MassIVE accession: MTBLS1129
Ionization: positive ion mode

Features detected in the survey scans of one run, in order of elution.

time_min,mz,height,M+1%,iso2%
10.19,429.371,1.4e4,-,-
10.19,279.096,1.2e4,-,-
10.19,430.379,9.5e3,25,5
10.19,236.070,5.5e3,16,-
10.19,139.096,3.7e3,-,-
10.21,220.026,5.7e3,18,-
10.21,538.341,3.1e3,-,-
10.21,218.148,3.2e3,-,-
10.22,625.391,3.7e3,-,-
10.22,176.116,2.7e3,-,-
10.22,245.099,5.4e3,-,-
10.22,248.055,3.5e3,-,-
10.23,247.163,4.1e3,-,-
10.23,190.109,3.6e3,-,-
10.25,362.926,3.6e3,-,-
10.25,230.141,3.0e3,-,-
10.25,218.151,2.9e3,-,-
10.26,176.120,2.7e3,-,-
10.41,248.055,2.9e3,24,-
10.41,243.944,2.7e3,-,-
10.41,220.026,5.1e3,-,-
10.42,229.139,9.8e3,-,-
10.46,248.059,3.3e3,-,-
10.47,220.026,5.6e3,-,-
10.49,164.117,6.4e3,-,-
10.49,123.092,1.8e4,-,-
10.49,152.118,6.1e3,-,-
10.49,178.132,3.0e3,-,-
10.50,137.107,6.6e3,-,-
10.50,147.090,3.3e3,-,-
10.50,174.101,3.1e3,-,-
10.50,338.342,1.3e4,-,-
10.50,393.208,9.3e3,-,-
10.50,140.998,8.8e3,-,-
10.50,310.309,7.8e3,-,-
10.50,167.993,6.2e3,-,-
10.51,150.102,1.5e4,-,-
10.51,204.122,4.2e3,-,-
10.51,139.097,4.0e3,-,-
10.51,133.074,3.2e3,-,-
10.51,109.075,1.1e4,-,-
10.51,176.116,3.8e3,-,-
10.53,97.076,1.8e4,-,-
10.54,100.112,5.8e3,-,-
10.55,152.089,2.9e3,-,-
10.55,136.022,5.0e3,-,-
10.56,185.114,1.0e4,-,-
10.56,247.163,5.1e3,-,-
10.56,444.330,3.7e3,-,-
10.56,171.185,2.9e3,-,-
10.57,488.358,6.5e3,-,-
10.57,318.926,3.4e3,-,-
10.57,316.930,6.3e3,-,-
10.57,254.138,4.9e3,-,-
10.58,229.142,1.7e4,-,-
10.58,149.931,1.6e4,-,-
10.58,145.265,1.4e4,-,-
10.58,121.966,1.3e4,-,-
10.58,326.876,1.1e4,14,-
10.58,123.965,6.8e3,-,-
10.58,301.074,6.8e3,-,-
10.58,243.941,6.7e3,-,-
10.58,337.102,5.5e3,-,-
10.58,425.216,4.5e3,30,-
10.58,62.931,3.8e3,-,-
10.58,605.433,3.7e3,-,-
10.58,360.903,3.3e3,-,-
10.58,190.958,2.8e3,-,-
10.58,188.958,2.8e3,-,-
10.58,532.384,1.2e4,34,-
10.58,191.129,6.5e3,-,-
10.58,515.888,5.8e3,-,-
10.58,177.113,5.6e3,-,-
10.58,583.878,5.0e3,-,-
10.58,333.151,4.3e3,-,-
10.58,379.914,4.2e3,-,-
10.58,517.388,4.2e3,-,-
10.58,259.114,3.2e3,-,-
10.58,530.838,3.0e3,-,-
10.58,179.128,3.0e3,-,-
10.58,303.141,2.9e3,-,-
10.59,148.087,1.9e4,-,-
10.59,576.411,1.6e4,31,-
10.59,236.070,1.5e4,-,-
10.59,620.437,1.2e4,-,-
10.59,713.440,1.1e4,35,-
10.59,218.148,8.4e3,-,-
10.59,664.462,8.3e3,34,-
10.59,162.102,8.0e3,-,-
10.59,204.124,6.0e3,-,-
10.59,787.836,4.0e3,-,-
10.59,708.487,3.8e3,-,-
10.59,719.850,3.8e3,-,-
10.59,649.458,3.2e3,-,-
10.59,107.059,2.8e3,-,-
10.59,184.986,2.0e4,-,-
10.59,163.098,1.8e4,-,-
10.59,311.087,1.6e4,-,-
10.59,206.139,1.1e4,-,-
10.59,189.113,1.1e4,-,-
